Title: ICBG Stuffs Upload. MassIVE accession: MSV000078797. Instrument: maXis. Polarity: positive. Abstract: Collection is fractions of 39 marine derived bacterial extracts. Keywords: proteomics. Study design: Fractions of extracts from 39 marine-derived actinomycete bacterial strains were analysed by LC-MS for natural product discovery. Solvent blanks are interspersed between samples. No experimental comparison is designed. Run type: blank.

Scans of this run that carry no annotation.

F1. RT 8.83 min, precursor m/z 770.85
masses <- c(54.30, 108.05, 154.26, 158.96, 226.95, 227.03, 362.92, 430.91, 452.30, 603.37, 749.52, 768.62, 768.75, 770.84)
heights <- c(12, 12, 12, 34, 100, 13, 14, 18, 16, 13, 15, 15, 15, 13)

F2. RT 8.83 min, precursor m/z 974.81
masses <- c(226.95, 249.18, 362.93, 363.95, 364.94, 391.20, 406.20, 430.91, 482.36, 501.91, 506.73, 676.89, 727.49, 843.36)
heights <- c(100, 15, 24, 17, 24, 16, 17, 62, 16, 16, 17, 16, 16, 15)

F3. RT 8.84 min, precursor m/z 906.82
masses <- c(74.22, 83.58, 158.96, 226.95, 243.14, 294.94, 296.94, 362.92, 386.19, 430.91, 430.96, 502.87, 598.85, 893.77)
heights <- c(15, 20, 28, 100, 18, 26, 16, 28, 18, 27, 16, 16, 20, 16)

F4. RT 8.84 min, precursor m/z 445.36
masses <- c(61.60, 178.99, 226.95, 236.97, 238.12, 319.23, 322.33, 381.29, 389.31, 414.81, 443.31, 445.27, 445.30, 445.37)
heights <- c(38, 38, 30, 36, 35, 40, 38, 41, 28, 33, 36, 48, 26, 100)

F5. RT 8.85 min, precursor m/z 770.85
masses <- c(71.33, 115.94, 138.10, 158.96, 165.10, 226.95, 227.96, 298.91, 362.93, 461.32, 749.02, 767.71, 770.49, 770.64)
heights <- c(8, 8, 8, 49, 10, 100, 20, 9, 11, 8, 12, 11, 9, 11)

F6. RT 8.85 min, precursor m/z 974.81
masses <- c(158.97, 175.82, 226.95, 280.56, 325.98, 362.93, 372.19, 372.39, 421.88, 430.92, 491.95, 548.79, 568.91, 844.48)
heights <- c(43, 18, 100, 21, 19, 29, 17, 18, 19, 49, 18, 17, 18, 18)

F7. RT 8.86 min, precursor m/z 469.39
masses <- c(50.60, 106.07, 117.05, 129.99, 142.94, 158.96, 167.75, 169.12, 172.12, 244.42, 387.15, 399.17, 403.37, 469.38)
heights <- c(28, 27, 26, 29, 30, 35, 33, 28, 29, 33, 33, 29, 28, 100)

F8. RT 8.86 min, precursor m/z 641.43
masses <- c(255.23, 283.31, 308.53, 311.17, 365.20, 371.16, 455.28, 461.35, 501.39, 549.35, 639.44, 641.43, 641.57, 641.60)
heights <- c(55, 37, 30, 31, 29, 53, 31, 33, 29, 33, 51, 100, 69, 68)

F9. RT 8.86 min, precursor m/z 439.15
masses <- c(50.35, 76.46, 179.08, 191.12, 224.70, 233.11, 238.06, 244.88, 371.16, 372.16, 389.18, 390.17, 437.24, 437.37)
heights <- c(37, 27, 44, 27, 37, 41, 30, 28, 28, 100, 29, 28, 30, 27)

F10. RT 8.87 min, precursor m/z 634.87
masses <- c(64.16, 90.98, 116.81, 132.99, 158.97, 159.96, 226.95, 239.13, 371.17, 545.36, 599.41, 602.89, 634.88, 634.93)
heights <- c(16, 29, 16, 23, 72, 17, 100, 19, 24, 16, 17, 18, 16, 18)

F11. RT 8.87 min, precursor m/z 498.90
masses <- c(63.79, 90.98, 114.37, 122.08, 124.12, 158.97, 162.94, 203.68, 291.21, 298.90, 314.15, 451.28, 496.83, 499.28)
heights <- c(35, 38, 42, 38, 37, 100, 68, 36, 39, 38, 39, 36, 50, 45)

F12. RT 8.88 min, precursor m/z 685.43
masses <- c(78.31, 126.98, 137.93, 158.97, 289.14, 382.32, 473.20, 658.14, 682.11, 683.41, 683.63, 685.43, 685.51, 685.57)
heights <- c(19, 22, 17, 20, 19, 19, 24, 25, 21, 26, 20, 100, 28, 32)

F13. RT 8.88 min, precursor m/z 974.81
masses <- c(182.51, 226.95, 294.93, 294.96, 362.93, 372.17, 407.23, 430.92, 498.90, 566.88, 661.87, 760.80, 804.53, 843.83)
heights <- c(16, 100, 22, 14, 43, 14, 14, 22, 14, 16, 13, 17, 13, 13)

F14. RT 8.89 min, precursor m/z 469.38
masses <- c(99.69, 116.06, 172.11, 182.91, 200.08, 265.12, 280.87, 324.90, 352.17, 402.85, 406.11, 416.88, 451.51, 469.39)
heights <- c(31, 43, 75, 36, 35, 31, 40, 32, 33, 31, 34, 29, 49, 100)

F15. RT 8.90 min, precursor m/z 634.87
masses <- c(86.85, 90.98, 123.04, 158.96, 194.90, 225.00, 226.95, 283.26, 311.29, 423.24, 632.76, 633.15, 634.50, 635.14)
heights <- c(13, 17, 15, 100, 15, 14, 91, 14, 16, 19, 13, 27, 13, 26)

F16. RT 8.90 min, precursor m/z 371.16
masses <- c(186.31, 197.64, 223.99, 255.23, 262.29, 297.12, 303.11, 313.13, 368.43, 369.20, 369.29, 369.44, 369.49, 371.16)
heights <- c(32, 5, 28, 56, 45, 20, 19, 42, 100, 31, 16, 41, 50, 40)

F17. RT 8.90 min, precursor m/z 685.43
masses <- c(158.96, 226.96, 279.23, 419.02, 496.84, 555.46, 563.37, 640.77, 655.42, 668.19, 682.47, 683.09, 685.43, 685.58)
heights <- c(38, 25, 28, 30, 26, 26, 26, 29, 28, 26, 39, 26, 100, 44)

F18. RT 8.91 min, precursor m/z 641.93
masses <- c(186.89, 311.28, 371.16, 371.23, 439.14, 469.93, 575.42, 606.88, 616.25, 636.58, 638.78, 640.05, 641.57, 641.94)
heights <- c(36, 73, 100, 38, 44, 38, 38, 37, 37, 40, 38, 38, 59, 81)

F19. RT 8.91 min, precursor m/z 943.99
masses <- c(76.50, 158.96, 158.99, 226.95, 299.11, 352.83, 371.14, 420.87, 472.13, 576.36, 607.99, 702.86, 744.44, 782.84)
heights <- c(38, 38, 35, 100, 38, 36, 39, 37, 39, 38, 38, 66, 37, 41)

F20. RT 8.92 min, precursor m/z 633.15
masses <- c(132.99, 154.49, 158.96, 181.03, 226.95, 294.93, 329.24, 339.20, 487.82, 598.43, 608.08, 631.55, 633.15, 633.42)
heights <- c(14, 13, 61, 12, 55, 17, 12, 13, 12, 13, 11, 13, 100, 13)

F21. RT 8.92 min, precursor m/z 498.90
masses <- c(52.63, 55.31, 76.66, 123.04, 158.96, 162.94, 174.50, 219.91, 226.95, 342.27, 417.95, 456.42, 496.85, 497.25)
heights <- c(28, 30, 31, 24, 100, 27, 25, 25, 73, 24, 26, 27, 35, 24)

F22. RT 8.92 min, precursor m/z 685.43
masses <- c(151.04, 182.06, 226.96, 269.15, 385.84, 388.90, 403.86, 452.83, 596.82, 649.90, 673.44, 685.43, 685.52, 685.61)
heights <- c(21, 20, 27, 21, 21, 21, 21, 20, 25, 22, 23, 100, 46, 27)

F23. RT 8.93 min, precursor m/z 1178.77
masses <- c(106.82, 158.97, 184.46, 226.96, 295.15, 362.92, 363.26, 428.25, 430.92, 498.89, 566.89, 671.80, 869.69, 948.93)
heights <- c(27, 37, 27, 100, 33, 36, 26, 28, 51, 39, 38, 27, 27, 27)

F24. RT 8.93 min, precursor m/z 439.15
masses <- c(129.99, 137.13, 182.09, 221.15, 231.08, 301.22, 329.69, 371.16, 372.17, 389.19, 399.18, 437.18, 438.80, 439.33)
heights <- c(39, 35, 59, 34, 50, 34, 27, 100, 60, 27, 47, 32, 44, 41)

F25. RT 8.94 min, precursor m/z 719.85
masses <- c(158.97, 226.95, 226.98, 242.94, 243.94, 301.22, 314.30, 685.99, 692.83, 696.80, 698.77, 717.49, 719.53, 719.77)
heights <- c(59, 100, 50, 42, 64, 47, 43, 42, 51, 49, 42, 45, 57, 66)

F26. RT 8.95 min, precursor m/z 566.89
masses <- c(90.98, 105.98, 117.07, 158.96, 159.97, 226.95, 231.07, 254.61, 267.97, 502.35, 532.88, 536.99, 564.39, 567.04)
heights <- c(15, 16, 16, 100, 20, 97, 18, 20, 16, 15, 16, 17, 17, 18)

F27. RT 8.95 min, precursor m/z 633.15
masses <- c(128.47, 128.95, 133.09, 158.97, 207.10, 214.19, 221.13, 225.97, 226.95, 371.16, 467.95, 631.51, 633.15, 633.22)
heights <- c(21, 18, 20, 100, 17, 21, 17, 17, 98, 17, 19, 23, 53, 18)

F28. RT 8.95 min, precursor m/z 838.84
masses <- c(90.98, 135.00, 149.03, 158.96, 158.99, 197.68, 226.95, 294.94, 349.26, 362.93, 363.93, 367.78, 430.92, 431.91)
heights <- c(7, 7, 9, 14, 7, 8, 100, 15, 7, 32, 10, 7, 8, 8)

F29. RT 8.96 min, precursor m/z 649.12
masses <- c(75.81, 107.96, 158.96, 184.89, 226.95, 310.21, 318.86, 320.19, 368.18, 373.26, 546.04, 646.43, 649.44, 649.51)
heights <- c(53, 52, 100, 44, 58, 48, 42, 48, 42, 42, 54, 42, 59, 47)

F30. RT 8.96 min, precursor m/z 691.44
masses <- c(174.78, 187.08, 206.17, 215.07, 215.14, 216.93, 269.10, 447.90, 651.82, 674.67, 688.11, 689.44, 689.54, 691.43)
heights <- c(57, 67, 57, 88, 58, 69, 68, 56, 70, 76, 64, 100, 59, 83)

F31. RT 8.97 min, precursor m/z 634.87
masses <- c(90.97, 106.91, 116.15, 124.26, 158.96, 215.07, 226.95, 277.14, 371.04, 481.48, 609.75, 614.73, 633.16, 635.16)
heights <- c(18, 21, 20, 18, 76, 19, 100, 20, 18, 16, 17, 17, 19, 20)

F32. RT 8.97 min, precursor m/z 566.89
masses <- c(112.60, 158.96, 184.90, 226.95, 281.30, 282.28, 283.27, 322.14, 371.17, 436.16, 495.31, 532.30, 550.35, 564.40)
heights <- c(22, 64, 22, 100, 21, 21, 23, 21, 21, 21, 20, 24, 20, 23)

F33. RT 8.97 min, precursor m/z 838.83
masses <- c(90.98, 117.58, 153.05, 158.97, 159.97, 205.26, 226.95, 227.96, 294.95, 300.17, 362.93, 430.92, 499.81, 838.59)
heights <- c(11, 11, 11, 27, 11, 12, 100, 19, 16, 11, 22, 21, 11, 25)

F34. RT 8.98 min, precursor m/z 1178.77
masses <- c(90.97, 112.89, 158.97, 226.95, 238.99, 258.96, 362.92, 411.12, 430.91, 498.89, 535.78, 601.24, 609.84, 745.76)
heights <- c(19, 23, 44, 100, 24, 20, 34, 19, 33, 19, 19, 26, 19, 26)

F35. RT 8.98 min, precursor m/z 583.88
masses <- c(74.50, 107.93, 159.03, 175.95, 184.89, 226.95, 388.22, 447.35, 469.33, 526.38, 527.48, 543.43, 581.38, 583.51)
heights <- c(38, 35, 47, 37, 38, 100, 36, 34, 42, 37, 36, 41, 69, 48)

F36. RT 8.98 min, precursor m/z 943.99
masses <- c(91.05, 123.57, 134.56, 158.96, 226.95, 243.94, 253.19, 307.18, 356.14, 362.90, 399.27, 506.40, 564.83, 874.63)
heights <- c(31, 26, 27, 71, 100, 26, 28, 27, 26, 28, 32, 27, 31, 27)

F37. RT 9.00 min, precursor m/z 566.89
masses <- c(70.50, 99.43, 121.10, 123.99, 158.97, 167.13, 226.95, 282.29, 298.92, 312.32, 319.13, 433.33, 453.17, 563.37)
heights <- c(12, 13, 13, 12, 55, 15, 100, 15, 13, 13, 12, 12, 14, 12)

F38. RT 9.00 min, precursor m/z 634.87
masses <- c(77.72, 89.78, 135.01, 158.96, 159.01, 172.06, 226.95, 302.98, 365.26, 405.30, 434.88, 534.93, 630.73, 633.15)
heights <- c(10, 13, 10, 27, 9, 10, 100, 10, 9, 9, 9, 12, 11, 11)

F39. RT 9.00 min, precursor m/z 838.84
masses <- c(152.03, 158.97, 207.12, 226.95, 226.99, 229.48, 249.09, 294.94, 345.59, 362.92, 430.91, 430.95, 511.41, 806.98)
heights <- c(8, 38, 7, 100, 9, 8, 7, 12, 7, 44, 27, 13, 7, 7)

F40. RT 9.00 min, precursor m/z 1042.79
masses <- c(56.02, 158.96, 200.94, 226.95, 294.94, 317.14, 351.11, 362.93, 430.92, 498.91, 570.86, 610.74, 710.80, 899.73)
heights <- c(16, 19, 17, 100, 17, 16, 19, 59, 79, 27, 17, 19, 16, 17)

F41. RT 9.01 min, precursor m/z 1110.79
masses <- c(129.30, 158.97, 226.95, 281.00, 330.06, 348.93, 351.50, 362.92, 430.92, 498.91, 499.90, 619.23, 634.88, 934.72)
heights <- c(24, 49, 100, 20, 20, 21, 23, 49, 67, 27, 28, 24, 34, 21)

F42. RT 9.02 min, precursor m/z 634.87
masses <- c(90.98, 91.98, 158.96, 159.97, 160.13, 182.98, 207.06, 225.03, 226.95, 228.95, 261.40, 271.16, 598.89, 620.37)
heights <- c(19, 13, 100, 12, 10, 10, 12, 12, 94, 11, 12, 12, 14, 10)

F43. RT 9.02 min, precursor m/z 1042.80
masses <- c(63.23, 158.96, 226.95, 227.96, 294.93, 294.96, 336.27, 362.93, 430.91, 431.93, 498.90, 566.91, 637.53, 702.87)
heights <- c(16, 22, 100, 20, 40, 21, 14, 21, 47, 23, 27, 17, 16, 16)

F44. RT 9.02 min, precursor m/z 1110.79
masses <- c(158.96, 200.99, 226.95, 227.96, 294.94, 362.93, 363.93, 424.88, 430.91, 498.92, 566.88, 578.40, 657.04, 1017.74)
heights <- c(27, 22, 86, 19, 22, 83, 20, 19, 100, 33, 24, 20, 21, 21)

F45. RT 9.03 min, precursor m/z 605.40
masses <- c(151.08, 153.05, 158.97, 239.17, 361.26, 362.87, 418.79, 490.28, 510.85, 559.35, 581.73, 605.07, 605.41, 605.75)
heights <- c(79, 77, 79, 73, 80, 92, 76, 73, 72, 73, 76, 73, 100, 76)

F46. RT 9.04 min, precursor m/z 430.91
masses <- c(90.98, 158.02, 158.89, 158.96, 226.95, 227.20, 243.07, 295.23, 327.22, 335.20, 361.23, 389.24, 429.33, 431.26)
heights <- c(20, 15, 22, 100, 16, 17, 17, 20, 20, 14, 14, 23, 15, 22)

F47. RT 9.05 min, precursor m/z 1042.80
masses <- c(158.96, 195.99, 226.95, 270.96, 294.93, 362.93, 362.99, 369.20, 430.91, 498.90, 555.77, 566.90, 667.55, 1042.68)
heights <- c(28, 16, 100, 17, 22, 34, 20, 17, 40, 22, 17, 28, 16, 18)

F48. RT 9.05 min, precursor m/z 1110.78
masses <- c(74.05, 158.96, 226.95, 227.95, 279.98, 294.94, 317.14, 362.92, 430.91, 498.90, 524.87, 566.90, 663.76, 1045.02)
heights <- c(16, 37, 84, 15, 15, 16, 15, 100, 63, 15, 16, 25, 15, 14)

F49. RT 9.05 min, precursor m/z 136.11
masses <- c(54.97, 55.44, 92.32, 106.06, 118.47, 120.08, 121.09, 121.47, 122.09, 122.11, 123.34, 136.11)
heights <- c(36, 7, 28, 28, 24, 31, 100, 35, 31, 40, 15, 65)

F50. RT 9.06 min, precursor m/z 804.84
masses <- c(75.83, 158.96, 174.93, 188.16, 221.08, 226.95, 261.18, 329.23, 437.16, 469.36, 498.91, 697.44, 775.49, 784.66)
heights <- c(22, 23, 21, 24, 23, 100, 26, 30, 21, 21, 24, 22, 24, 24)

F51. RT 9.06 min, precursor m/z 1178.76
masses <- c(158.97, 226.95, 295.93, 313.20, 341.02, 362.93, 364.91, 368.10, 430.91, 498.89, 566.88, 566.92, 702.86, 714.81)
heights <- c(30, 100, 17, 17, 18, 25, 17, 17, 27, 21, 18, 17, 22, 20)

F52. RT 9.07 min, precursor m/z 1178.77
masses <- c(77.85, 143.30, 226.95, 294.94, 362.93, 430.92, 475.35, 498.91, 498.93, 566.88, 571.48, 593.00, 689.20, 975.73)
heights <- c(31, 32, 73, 48, 76, 56, 34, 31, 59, 100, 31, 30, 34, 32)

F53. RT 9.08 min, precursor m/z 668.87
masses <- c(129.98, 158.96, 165.60, 217.40, 226.95, 226.99, 230.93, 283.26, 327.04, 362.93, 397.24, 600.85, 633.43, 648.10)
heights <- c(14, 20, 16, 15, 100, 15, 14, 15, 14, 16, 22, 21, 14, 16)

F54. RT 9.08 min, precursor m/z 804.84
masses <- c(61.52, 149.98, 158.97, 226.95, 282.89, 309.24, 350.23, 404.87, 416.67, 634.88, 641.15, 655.59, 773.24, 775.49)
heights <- c(21, 22, 100, 99, 25, 21, 24, 22, 24, 25, 21, 22, 21, 22)

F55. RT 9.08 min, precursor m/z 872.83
masses <- c(74.53, 157.98, 162.06, 214.85, 226.95, 287.24, 334.93, 362.92, 378.98, 396.91, 398.07, 430.92, 556.90, 615.50)
heights <- c(15, 15, 15, 17, 100, 16, 16, 28, 15, 15, 18, 19, 16, 17)

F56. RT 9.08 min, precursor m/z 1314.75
masses <- c(91.30, 103.61, 226.95, 362.93, 430.92, 498.90, 498.94, 507.12, 566.90, 634.89, 702.86, 973.86, 1010.56, 1014.71)
heights <- c(27, 28, 100, 45, 51, 29, 36, 24, 29, 28, 34, 31, 25, 29)

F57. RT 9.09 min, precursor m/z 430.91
masses <- c(90.98, 92.99, 113.06, 136.92, 158.96, 169.22, 226.95, 227.96, 249.07, 311.28, 312.29, 372.21, 386.28, 431.22)
heights <- c(28, 36, 60, 58, 100, 39, 61, 42, 47, 33, 52, 31, 38, 31)

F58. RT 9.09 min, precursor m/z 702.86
masses <- c(75.69, 90.31, 149.05, 152.99, 158.96, 210.12, 226.95, 354.21, 362.93, 371.18, 591.25, 670.44, 689.10, 703.22)
heights <- c(6, 7, 6, 6, 43, 6, 100, 6, 12, 6, 7, 6, 6, 7)

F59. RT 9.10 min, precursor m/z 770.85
masses <- c(61.90, 62.10, 96.29, 105.52, 142.67, 158.96, 159.97, 198.95, 199.58, 226.95, 362.93, 430.91, 437.18, 770.67)
heights <- c(5, 4, 5, 4, 5, 24, 5, 5, 5, 100, 14, 8, 7, 4)

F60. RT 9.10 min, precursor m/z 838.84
masses <- c(73.61, 84.01, 158.96, 167.74, 226.95, 227.95, 294.94, 357.17, 362.93, 363.93, 364.93, 430.91, 498.89, 822.61)
heights <- c(8, 8, 35, 9, 100, 10, 15, 8, 22, 9, 9, 35, 8, 9)

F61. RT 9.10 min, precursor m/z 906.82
masses <- c(64.78, 69.67, 98.82, 158.97, 226.95, 265.14, 268.59, 269.55, 329.23, 362.93, 430.91, 431.91, 498.89, 703.86)
heights <- c(8, 7, 8, 20, 100, 8, 7, 9, 7, 45, 27, 7, 14, 8)

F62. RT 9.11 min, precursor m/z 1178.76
masses <- c(158.96, 158.98, 226.95, 226.99, 242.94, 359.27, 362.93, 365.23, 430.92, 551.90, 605.40, 634.86, 762.53, 1048.72)
heights <- c(12, 23, 100, 14, 14, 17, 38, 15, 21, 13, 12, 19, 13, 14)

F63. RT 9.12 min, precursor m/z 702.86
masses <- c(89.56, 107.97, 131.85, 136.38, 139.43, 146.91, 158.97, 226.95, 227.96, 362.93, 442.83, 570.30, 667.83, 702.52)
heights <- c(8, 8, 9, 9, 9, 8, 78, 100, 10, 10, 8, 9, 9, 11)

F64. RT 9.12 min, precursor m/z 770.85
masses <- c(158.96, 174.94, 181.77, 226.95, 283.17, 294.93, 307.77, 343.21, 362.89, 362.92, 418.32, 507.13, 665.43, 715.49)
heights <- c(42, 5, 7, 100, 5, 6, 6, 6, 6, 29, 5, 5, 5, 6)

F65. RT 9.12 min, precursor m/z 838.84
masses <- c(62.17, 94.21, 158.96, 198.43, 210.59, 226.95, 227.95, 294.94, 336.15, 362.93, 430.91, 498.91, 501.47, 836.85)
heights <- c(7, 7, 33, 7, 8, 100, 8, 17, 7, 28, 23, 12, 6, 7)

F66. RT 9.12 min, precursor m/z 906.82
masses <- c(70.89, 123.05, 124.05, 158.96, 158.99, 195.06, 208.32, 226.95, 362.92, 430.91, 498.90, 566.88, 874.07, 906.60)
heights <- c(10, 8, 8, 22, 7, 8, 7, 100, 48, 21, 13, 9, 8, 8)

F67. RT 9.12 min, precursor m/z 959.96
masses <- c(55.10, 66.94, 226.95, 264.13, 271.09, 302.88, 335.17, 362.91, 406.89, 414.16, 442.99, 580.29, 607.39, 685.44)
heights <- c(32, 39, 100, 30, 30, 32, 32, 33, 35, 32, 31, 32, 30, 33)

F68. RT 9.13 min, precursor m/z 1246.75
masses <- c(56.70, 94.10, 144.19, 158.96, 209.05, 226.95, 294.93, 362.92, 405.30, 421.31, 430.91, 498.89, 634.87, 702.84)
heights <- c(16, 17, 15, 21, 18, 100, 18, 26, 20, 20, 34, 21, 24, 28)

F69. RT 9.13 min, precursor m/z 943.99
masses <- c(59.64, 158.97, 165.19, 226.95, 226.99, 281.38, 294.94, 329.25, 334.97, 430.92, 518.83, 598.71, 692.27, 692.81)
heights <- c(34, 48, 35, 100, 34, 32, 32, 30, 30, 31, 31, 36, 41, 30)

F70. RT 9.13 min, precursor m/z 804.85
masses <- c(158.97, 223.21, 226.95, 227.96, 231.10, 274.19, 287.73, 329.24, 365.00, 498.87, 525.30, 601.04, 610.78, 766.98)
heights <- c(78, 23, 100, 40, 22, 19, 20, 28, 23, 20, 20, 23, 20, 21)

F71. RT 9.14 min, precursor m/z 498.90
masses <- c(95.08, 130.17, 158.93, 158.96, 160.96, 162.94, 184.88, 208.94, 226.95, 230.93, 294.19, 366.91, 463.28, 496.31)
heights <- c(15, 17, 13, 100, 14, 29, 24, 13, 30, 22, 13, 13, 15, 25)

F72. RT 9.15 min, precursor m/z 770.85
masses <- c(50.96, 91.98, 158.96, 171.23, 226.95, 227.95, 294.94, 337.95, 362.93, 371.17, 430.90, 545.49, 685.69, 768.68)
heights <- c(8, 8, 45, 8, 100, 13, 10, 8, 33, 7, 16, 8, 7, 11)

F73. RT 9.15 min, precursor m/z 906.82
masses <- c(138.53, 158.97, 172.54, 187.87, 209.58, 226.95, 329.24, 362.92, 363.94, 430.91, 434.89, 498.89, 566.91, 904.66)
heights <- c(6, 25, 6, 6, 6, 100, 5, 30, 7, 23, 5, 5, 6, 5)

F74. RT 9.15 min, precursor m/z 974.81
masses <- c(50.82, 145.68, 158.96, 226.95, 294.94, 298.93, 362.93, 363.92, 430.92, 498.90, 499.90, 566.90, 583.05, 915.70)
heights <- c(13, 11, 48, 100, 28, 12, 32, 15, 50, 26, 11, 14, 11, 13)

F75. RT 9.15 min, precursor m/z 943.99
masses <- c(158.97, 223.73, 226.63, 226.95, 284.01, 319.23, 339.90, 343.02, 362.92, 397.25, 430.91, 606.41, 738.41, 803.69)
heights <- c(63, 21, 26, 71, 21, 22, 29, 26, 22, 22, 100, 22, 23, 22)

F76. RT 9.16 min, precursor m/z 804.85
masses <- c(133.97, 158.96, 176.93, 226.95, 244.10, 351.17, 362.93, 365.15, 372.19, 430.91, 511.84, 703.11, 710.46, 801.64)
heights <- c(21, 27, 19, 100, 23, 19, 45, 19, 19, 41, 24, 24, 20, 24)

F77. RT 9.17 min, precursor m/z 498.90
masses <- c(67.31, 158.96, 160.97, 162.94, 184.88, 202.94, 226.95, 230.93, 322.86, 331.22, 444.26, 496.34, 496.83, 497.33)
heights <- c(17, 100, 19, 27, 22, 16, 58, 37, 17, 17, 18, 17, 17, 19)

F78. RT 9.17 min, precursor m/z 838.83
masses <- c(45.23, 71.37, 90.98, 158.97, 226.95, 294.94, 362.92, 363.94, 425.25, 430.91, 431.92, 566.87, 586.78, 616.27)
heights <- c(8, 9, 14, 42, 100, 13, 36, 10, 9, 48, 12, 11, 10, 9)

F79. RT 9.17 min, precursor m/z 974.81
masses <- c(61.50, 81.01, 158.96, 226.95, 227.91, 227.96, 253.10, 294.94, 298.92, 362.93, 364.95, 430.91, 431.92, 566.87)
heights <- c(7, 7, 31, 100, 7, 12, 8, 17, 15, 34, 7, 46, 10, 7)

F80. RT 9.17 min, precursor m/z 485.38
masses <- c(83.90, 158.96, 162.95, 198.99, 226.95, 230.93, 238.30, 270.89, 443.40, 483.31, 483.35, 485.27, 485.38, 485.47)
heights <- c(24, 19, 25, 19, 18, 21, 22, 24, 20, 27, 19, 21, 100, 19)

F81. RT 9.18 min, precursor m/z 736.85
masses <- c(139.50, 140.96, 158.97, 176.07, 184.88, 226.95, 232.02, 244.88, 329.24, 330.28, 424.87, 430.92, 616.39, 681.59)
heights <- c(23, 32, 76, 23, 21, 100, 20, 20, 59, 28, 21, 23, 26, 21)

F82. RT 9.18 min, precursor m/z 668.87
masses <- c(59.48, 158.96, 226.95, 230.94, 270.92, 329.24, 333.32, 397.25, 461.84, 511.43, 644.76, 649.10, 666.72, 668.64)
heights <- c(17, 100, 27, 19, 19, 31, 17, 19, 18, 18, 18, 22, 18, 20)

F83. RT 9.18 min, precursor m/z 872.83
masses <- c(109.63, 158.96, 226.95, 227.95, 261.91, 320.18, 329.25, 335.14, 362.94, 366.89, 388.88, 430.91, 465.22, 702.89)
heights <- c(22, 35, 100, 20, 21, 24, 24, 21, 40, 21, 23, 35, 64, 23)

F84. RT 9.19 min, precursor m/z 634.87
masses <- c(77.15, 90.98, 138.88, 158.96, 162.94, 226.95, 227.02, 230.92, 283.26, 329.24, 362.92, 390.23, 474.91, 521.35)
heights <- c(9, 20, 7, 79, 10, 100, 8, 12, 8, 9, 8, 7, 8, 8)

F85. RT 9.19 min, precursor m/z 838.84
masses <- c(61.86, 75.86, 158.97, 190.05, 226.95, 294.94, 294.97, 330.23, 362.92, 362.98, 430.91, 498.89, 526.38, 818.59)
heights <- c(6, 5, 23, 5, 100, 8, 5, 5, 21, 5, 13, 6, 6, 5)

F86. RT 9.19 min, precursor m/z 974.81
masses <- c(90.76, 90.98, 142.89, 142.94, 158.96, 226.95, 228.43, 264.97, 362.93, 400.90, 430.92, 465.22, 498.90, 566.91)
heights <- c(10, 13, 10, 12, 36, 100, 12, 10, 37, 10, 37, 12, 12, 10)

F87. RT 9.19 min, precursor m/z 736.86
masses <- c(131.09, 140.97, 158.96, 162.94, 181.48, 226.95, 230.92, 298.92, 299.92, 329.24, 362.92, 397.21, 399.25, 465.23)
heights <- c(23, 24, 90, 28, 26, 100, 35, 23, 25, 93, 40, 30, 25, 30)

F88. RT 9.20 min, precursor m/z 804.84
masses <- c(81.49, 95.06, 111.12, 113.75, 158.96, 226.95, 252.30, 310.00, 329.24, 395.71, 398.87, 465.22, 538.16, 634.87)
heights <- c(23, 19, 20, 21, 75, 100, 18, 18, 57, 18, 19, 40, 18, 19)

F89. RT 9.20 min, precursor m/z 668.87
masses <- c(89.81, 158.96, 191.18, 226.95, 235.14, 329.24, 352.90, 362.92, 430.91, 459.31, 599.50, 648.81, 665.42, 669.15)
heights <- c(30, 54, 27, 100, 28, 68, 30, 34, 28, 27, 32, 29, 29, 40)

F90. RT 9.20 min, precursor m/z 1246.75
masses <- c(103.37, 226.62, 226.95, 329.24, 362.94, 465.22, 498.90, 566.89, 702.85, 703.50, 749.12, 762.48, 869.47, 889.43)
heights <- c(22, 23, 100, 24, 42, 33, 33, 38, 22, 26, 26, 25, 22, 22)

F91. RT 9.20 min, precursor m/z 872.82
masses <- c(158.96, 226.95, 242.93, 283.01, 294.93, 305.18, 329.24, 352.95, 373.18, 397.24, 399.22, 465.22, 466.23, 541.81)
heights <- c(24, 100, 19, 18, 18, 19, 19, 18, 19, 37, 19, 46, 33, 25)
